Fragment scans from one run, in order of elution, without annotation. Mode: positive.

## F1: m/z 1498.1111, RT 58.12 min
392.308	16
605.720	89
655.868	48
728.952	15
734.692	100
735.765	50
746.566	82
752.708	88
762.718	62
763.791	74
777.791	15
796.908	23
845.625	17
916.351	12
917.591	12
997.070	16
1421.906	18
1439.145	23

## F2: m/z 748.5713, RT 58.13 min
166.169	5
184.051	100
185.098	44
389.401	11
512.413	11
549.409	7
579.645	34
580.418	10
606.702	31
607.573	11
624.695	6
650.604	9
651.666	10
659.456	12
684.405	9
712.010	8
729.755	15
730.892	8

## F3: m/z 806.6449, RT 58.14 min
95.085	5
109.101	3
121.101	4
125.000	3
135.116	3
184.073	89
250.252	14
252.268	16
262.252	77
264.268	100
266.283	3
280.263	8
282.278	11
614.586	3
626.586	13
628.601	7
644.596	3
806.638	3

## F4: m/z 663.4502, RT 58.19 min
383.140	15
439.203	61
440.207	4
495.265	100
496.268	8
551.328	12

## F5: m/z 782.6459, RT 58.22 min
124.999	3
146.981	3
184.073	100
262.252	13
263.256	12
264.256	3
602.576	2

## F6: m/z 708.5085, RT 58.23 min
440.206	3
495.264	24
496.268	51
551.327	35
552.331	100
607.389	11
608.393	73
664.456	21

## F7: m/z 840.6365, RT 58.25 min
184.010	100
185.032	8
186.172	3
556.393	3
633.467	2
655.739	9
764.595	4
782.764	3
822.852	5

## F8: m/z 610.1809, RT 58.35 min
149.045	43
167.055	14
221.084	47
225.042	8
239.094	26
266.998	5
268.978	5
281.051	26
282.278	3
285.009	100
299.061	42
310.309	3
339.038	3
344.976	15
355.069	59
400.984	21
415.035	4
418.994	15

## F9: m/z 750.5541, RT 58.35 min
95.086	7
164.007	12
184.073	31
185.078	7
186.077	5
361.275	15
385.271	6
386.280	6
387.292	7
390.274	5
552.319	5
605.528	8
606.556	9
607.411	5
607.555	44
608.559	52
609.564	100
707.495	10

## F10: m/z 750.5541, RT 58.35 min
361.307	2
364.309	5
365.245	3
390.320	10
605.981	4
606.653	24
607.695	36
608.639	100
609.612	61
610.529	2
663.534	4
707.612	11

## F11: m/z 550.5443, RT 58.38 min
264.240	28
265.232	53
266.254	24
282.264	3
283.321	6
284.302	4
285.289	3
520.594	17
531.707	9
532.598	100

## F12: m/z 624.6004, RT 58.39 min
209.237	14
212.195	8
219.169	9
221.026	8
264.300	21
266.286	23
294.969	25
314.295	11
450.234	33
483.519	25
548.605	10
551.501	4
561.613	10
566.758	90
568.181	31
606.775	100
607.601	52
615.539	19

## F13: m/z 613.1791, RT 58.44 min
149.045	38
221.084	34
222.084	27
223.080	21
239.094	23
240.095	15
285.009	35
286.009	34
287.006	37
288.006	20
299.061	19
300.062	21
301.058	22
355.069	39
356.070	88
357.067	92
358.067	100
418.035	15

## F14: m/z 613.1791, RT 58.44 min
221.087	2
269.217	2
283.106	2
355.092	7
356.037	22
357.165	30
358.176	24
577.714	4
580.275	3
594.710	31
595.684	100

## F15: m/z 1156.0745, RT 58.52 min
503.428	11
504.369	15
505.265	14
517.331	14
521.437	10
569.527	10
588.634	100
589.661	87
590.704	49
592.362	9
624.677	11
771.761	8
813.766	17
905.778	13
970.073	12
1014.210	12
1138.144	21
1138.789	18

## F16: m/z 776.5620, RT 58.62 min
184.082	62
385.359	28
392.325	96
413.346	16
414.404	20
465.543	9
483.406	9
520.585	6
538.469	4
596.772	5
614.665	5
635.823	8
653.668	12
678.141	4
733.639	100
758.614	17

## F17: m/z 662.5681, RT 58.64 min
358.311	9
551.560	10
552.619	9
607.448	100
644.720	20

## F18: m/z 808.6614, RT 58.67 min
125.000	2
184.073	100
185.076	14
186.077	9
262.254	2
264.269	4

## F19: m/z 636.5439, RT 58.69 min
279.308	6
288.216	7
308.308	6
313.336	27
314.294	41
315.202	24
339.656	7
362.316	7
510.316	12
538.401	9
572.649	26
578.633	7
579.945	6
591.548	7
601.457	20
618.671	37
619.532	100
620.161	6

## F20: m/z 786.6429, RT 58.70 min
184.021	39
208.114	3
294.301	100
296.274	33
297.188	3
324.290	4
502.591	3
522.371	3
542.763	6
603.691	7
608.432	4
629.607	7
645.695	6
711.594	4
726.673	4
727.655	25
743.565	13
768.125	4

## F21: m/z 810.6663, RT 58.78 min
184.098	35
627.605	18
630.647	4
648.696	2
669.818	10
751.621	100
792.746	7

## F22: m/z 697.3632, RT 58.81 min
305.285	17
311.286	12
312.366	4
323.263	100
339.986	29
599.562	3
679.122	6
680.323	75

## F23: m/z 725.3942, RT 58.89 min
395.351	4
407.358	9
546.390	16
563.569	25
579.770	16
605.518	7
627.537	100
681.568	85
682.559	22
689.646	12
707.621	12

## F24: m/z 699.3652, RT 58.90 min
305.371	8
307.293	3
313.268	2
323.310	58
324.361	25
325.379	35
340.067	12
341.067	7
342.042	16
681.185	3
682.367	100

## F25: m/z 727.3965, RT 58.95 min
414.134	10
443.183	11
546.610	100
563.767	23
564.617	42
597.776	14
602.613	13
606.571	9
667.905	7
669.192	41
683.694	41
690.549	12
708.737	19
709.363	51
718.710	28

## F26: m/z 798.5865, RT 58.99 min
184.080	37
334.373	3
407.340	5
414.360	5
504.764	5
532.620	5
615.736	5
616.749	6
618.410	7
655.736	6
657.102	26
657.745	76
665.717	4
675.615	27
700.596	4
739.461	40
755.629	100
771.477	6

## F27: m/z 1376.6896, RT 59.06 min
548.487	36
603.694	30
627.567	25
644.627	32
674.023	33
742.085	43
750.400	30
752.681	31
767.502	27
771.708	28
903.660	28
1040.841	24
1066.918	34
1082.087	25
1315.820	45
1341.295	24
1357.993	50
1359.288	100

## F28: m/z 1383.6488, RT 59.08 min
562.828	18
635.638	30
756.736	20
771.346	38
773.862	17
783.236	20
875.061	15
949.277	22
1022.687	17
1126.953	15
1242.116	19
1323.075	20
1326.999	15
1340.096	19
1341.172	39
1364.940	100
1366.013	53
1366.626	19

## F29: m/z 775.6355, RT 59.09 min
166.002	8
183.991	100
184.926	13
311.163	4
371.849	14
481.241	7
601.438	20
634.873	12
678.259	23
732.515	73
757.643	21

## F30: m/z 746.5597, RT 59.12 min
184.167	100
465.328	8
481.364	5
490.676	15
491.387	13
605.366	14
744.457	6

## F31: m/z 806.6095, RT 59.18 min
95.085	4
107.085	2
121.101	2
125.000	3
184.073	100
185.076	12
292.299	3
313.272	3
390.275	4
391.277	3
417.335	13
418.338	20
497.307	37
551.354	18

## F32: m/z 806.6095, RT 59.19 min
184.072	7
390.345	6
391.344	5
418.422	4
419.096	2
497.341	100
498.379	4
551.383	45
666.756	7
748.613	2
789.738	4

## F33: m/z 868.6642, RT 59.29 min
183.986	100
185.012	24
186.030	8
207.904	2
525.488	2
583.341	2
584.385	3
661.751	4
683.706	6
770.715	3
781.625	4
805.848	4
809.476	4

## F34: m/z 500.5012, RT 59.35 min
319.209	63
371.401	60
392.699	61
402.659	42
418.359	57
428.442	30
483.388	100
484.193	35

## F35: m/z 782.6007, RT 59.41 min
95.085	3
121.101	2
124.999	3
146.981	11
184.073	100
294.315	2
295.319	2
389.304	9
390.307	17
391.311	11
392.291	2
393.295	3
577.517	4
599.499	6
641.592	3

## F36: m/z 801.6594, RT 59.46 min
164.060	8
184.056	63
414.354	60
415.302	17
435.385	9
463.262	23
475.185	12
488.406	16
490.342	29
515.172	29
543.668	24
660.704	62
756.912	12
757.798	13
759.719	100
783.890	13

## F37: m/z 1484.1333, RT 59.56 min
389.338	13
392.388	27
563.774	5
639.720	9
704.057	5
704.691	13
734.713	3
735.795	4
748.648	8
762.800	6
780.673	100
954.964	9
1030.919	10
1422.758	2
1466.087	3

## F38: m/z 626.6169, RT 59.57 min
173.140	4
188.034	4
268.170	9
286.283	4
339.369	13
340.423	14
401.310	6
493.441	7
514.678	7
521.374	6
524.646	6
552.615	4
567.020	7
581.544	12
590.556	8
598.810	5
608.734	28
626.611	100

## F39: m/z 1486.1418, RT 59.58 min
389.404	17
390.313	11
392.281	39
393.331	25
394.321	5
564.782	5
640.601	10
641.665	6
704.557	12
705.644	20
706.708	7
780.788	54
781.658	100
782.720	59
955.936	10
956.955	6
1032.000	11
1033.069	11

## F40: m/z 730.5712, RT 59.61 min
364.251	100
367.339	30
392.309	8
418.336	7
712.642	15

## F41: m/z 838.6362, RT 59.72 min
184.127	31
387.188	2
475.147	2
653.619	9
655.805	18
667.405	2
740.714	7
779.639	100
780.684	4
802.377	2

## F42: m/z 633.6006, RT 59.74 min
151.066	5
175.004	5
207.067	15
222.164	12
243.167	3
249.312	8
263.225	3
265.319	17
267.280	21
293.302	100
293.995	3
295.266	9
349.413	25
433.462	8
603.581	16
615.772	60

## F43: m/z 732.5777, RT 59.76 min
184.073	100
185.076	4
339.287	5
340.292	9
341.294	4
364.258	4
365.263	7
366.266	3
367.320	20
368.323	37
369.326	28

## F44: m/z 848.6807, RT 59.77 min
184.123	7
430.424	2
470.114	1
510.292	1
538.434	1
580.577	1
607.644	1
628.737	2
639.434	2
652.364	1
705.963	2
742.483	1
788.475	2
789.449	2
821.080	1
830.727	2
831.732	3
848.683	100

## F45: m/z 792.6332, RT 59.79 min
184.003	100
185.008	27
186.005	11
651.606	69

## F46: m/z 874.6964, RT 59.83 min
183.976	35
223.979	21
312.108	17
552.594	27
623.731	16
637.510	19
689.558	77
693.369	17
751.727	29
757.526	19
787.687	24
788.637	14
811.859	15
814.404	32
815.803	100
831.361	30
855.616	16
856.817	73

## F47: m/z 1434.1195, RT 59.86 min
294.196	4
313.325	10
339.353	6
364.284	18
367.243	12
392.232	37
563.632	9
589.685	24
704.675	64
712.730	6
729.598	5
730.592	100
783.477	3
926.818	18
954.976	18
980.929	37
1049.771	5
1293.018	3

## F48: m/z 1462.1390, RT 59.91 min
341.231	5
364.247	11
392.339	34
393.390	22
589.715	11
590.551	10
591.651	17
711.526	7
712.531	15
730.691	43
731.773	100
732.758	51
813.719	5
839.700	7
855.341	5
982.055	24
982.969	6
1444.323	7

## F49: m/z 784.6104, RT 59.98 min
95.085	3
125.000	4
146.981	14
184.073	100
185.077	7
186.077	3
207.997	2
252.268	7
253.271	5
264.268	33
265.271	34
266.274	8
282.277	3
283.282	3
579.532	4
601.513	5
604.592	3
643.592	7

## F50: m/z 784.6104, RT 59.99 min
184.120	6
337.122	3
459.218	5
488.339	3
520.203	3
590.977	4
592.741	10
602.673	21
603.663	28
604.749	100
606.785	11
620.742	15
621.969	19
622.811	45
643.748	22
661.629	3
725.566	5
766.755	6

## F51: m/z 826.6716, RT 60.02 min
95.085	6
105.070	2
109.101	3
120.966	21
135.116	3
145.998	5
164.008	28
184.073	100
185.077	11
186.077	3
335.329	9
487.221	15
663.571	3
684.596	2
685.535	24
685.634	9
703.564	4
783.528	30

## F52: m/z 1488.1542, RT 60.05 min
339.299	12
368.443	20
390.359	41
392.325	27
613.819	13
641.680	18
730.750	16
731.696	83
732.568	24
756.715	59
757.767	100
758.702	58
783.035	20
860.914	19
861.637	17
978.858	15
1008.960	39
1470.029	35

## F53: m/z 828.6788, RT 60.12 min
184.070	32
414.665	3
490.532	3
537.709	3
599.907	5
630.724	4
648.789	9
685.700	12
686.542	3
687.816	34
688.593	3
705.768	7
768.792	3
769.662	36
770.791	6
784.871	6
785.711	62
810.846	100

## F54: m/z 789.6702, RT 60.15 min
184.056	100
606.659	4
630.898	14
691.921	19

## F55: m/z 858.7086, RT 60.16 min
120.966	3
143.856	3
184.074	6
207.997	11
252.268	19
264.268	100
273.181	3
280.322	2
282.277	10
319.713	3
444.233	3
500.091	2
535.484	2
550.558	3
602.584	10
613.573	3
624.385	3
636.193	3

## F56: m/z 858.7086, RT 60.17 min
208.008	17
500.251	19
577.622	11
638.718	13
652.133	17
673.708	100
760.644	17
771.553	62
782.754	69
800.716	28
805.940	11
821.811	10
823.979	10
825.078	9
839.869	25
840.684	49
849.134	11
858.703	41

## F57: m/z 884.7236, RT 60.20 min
107.993	4
154.079	4
171.008	5
237.202	4
252.268	14
264.268	100
282.280	11
362.020	5
596.079	5
616.602	9
628.601	40
630.611	9
646.610	12
748.840	4
882.899	5

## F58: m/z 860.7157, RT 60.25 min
621.775	5
622.732	5
640.805	4
675.677	3
782.773	4
783.895	28
784.694	100
785.514	5
801.626	5
802.679	24
822.696	2

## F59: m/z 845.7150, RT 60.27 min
125.000	6
184.073	100
185.076	31
186.077	21
187.080	2

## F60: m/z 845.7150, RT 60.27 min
185.089	56
186.005	19
445.301	71
666.648	37
689.068	59
696.602	55
720.846	30
788.357	30
827.819	100

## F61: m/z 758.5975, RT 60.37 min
95.085	2
97.101	4
111.117	2
184.073	100
294.315	4
299.062	3
366.309	3
367.320	20
368.323	34
369.326	24
390.275	4
391.279	5
392.281	5
617.584	14

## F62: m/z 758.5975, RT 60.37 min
184.023	27
366.444	6
367.397	7
368.449	32
369.411	15
390.272	43
391.306	65
392.347	22
393.345	5
394.470	8
420.451	7
494.534	9
543.662	5
602.559	7
617.724	100
618.949	8
641.625	5
740.700	30

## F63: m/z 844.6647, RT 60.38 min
184.002	100
185.022	23
186.124	10
827.051	2

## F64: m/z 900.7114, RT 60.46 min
249.029	7
273.274	5
339.361	5
616.460	7
715.824	4
759.559	10
777.460	6
788.429	8
841.077	7
843.169	6
844.509	18
845.557	17
855.964	5
857.598	8
863.106	8
882.501	24
883.118	7
900.714	100

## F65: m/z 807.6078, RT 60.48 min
184.057	80
315.302	23
392.310	94
393.192	41
416.219	26
447.440	29
627.801	23
629.613	100
647.699	23
651.545	13
665.360	36
666.557	43
668.050	18
717.640	26
735.669	36
749.758	24
759.881	22
789.831	81

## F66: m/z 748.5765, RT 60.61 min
184.002	14
364.286	15
385.277	5
606.669	4
607.643	100

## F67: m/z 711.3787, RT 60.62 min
237.258	3
264.257	5
319.311	25
337.298	100
339.961	34
437.524	3
530.673	6
531.636	3
548.496	2
590.826	8
591.617	22
612.665	7
613.729	15
652.930	2
665.567	24
666.599	17
692.676	7
694.251	87

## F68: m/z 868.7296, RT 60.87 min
184.064	7
630.662	14
648.661	10
792.774	100
810.727	69
811.496	2

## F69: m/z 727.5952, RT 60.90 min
364.289	27
441.220	20
546.449	34
547.714	29
563.709	17
565.558	23
586.667	48
607.650	44
629.599	56
666.681	20
669.510	18
670.917	41
682.719	26
683.683	32
684.599	100
709.056	34
709.827	74
710.696	37

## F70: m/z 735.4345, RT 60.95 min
184.011	100
185.082	17
322.043	10
361.433	8
362.429	7
371.116	2
379.421	29
380.448	28
718.326	19
719.518	15

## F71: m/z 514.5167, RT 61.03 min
124.956	20
149.083	21
164.185	18
207.219	29
312.371	13
326.249	29
460.360	23
478.694	100

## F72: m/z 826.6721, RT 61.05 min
110.984	3
184.073	100
351.254	3
500.517	3
534.885	3
795.851	4
826.664	63

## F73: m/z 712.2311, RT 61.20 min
126.942	6
127.136	7
183.018	7
184.072	14
244.058	7
266.283	16
294.315	100
295.319	22
321.788	7
373.153	9
393.898	9
408.707	6
408.948	7
467.963	7
555.500	7
579.374	7
604.580	9
652.842	7

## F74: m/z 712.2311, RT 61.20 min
294.307	94
356.298	24
367.294	23
385.209	33
429.147	24
430.196	28
439.485	38
485.401	24
611.522	26
649.625	66
652.890	30
653.547	41
666.783	25
667.644	54
677.728	23
694.903	65
695.713	100
696.671	30

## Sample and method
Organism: Mus musculus
MS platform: LTQ Orbitrap Velos
Method: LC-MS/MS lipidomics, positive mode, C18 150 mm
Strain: C57BL/6J
Time: 6 days
Extract: MPLEx chloroform/methanol, lipid phase
Treatment: mock (PBS)
Material: brain cortex
Title: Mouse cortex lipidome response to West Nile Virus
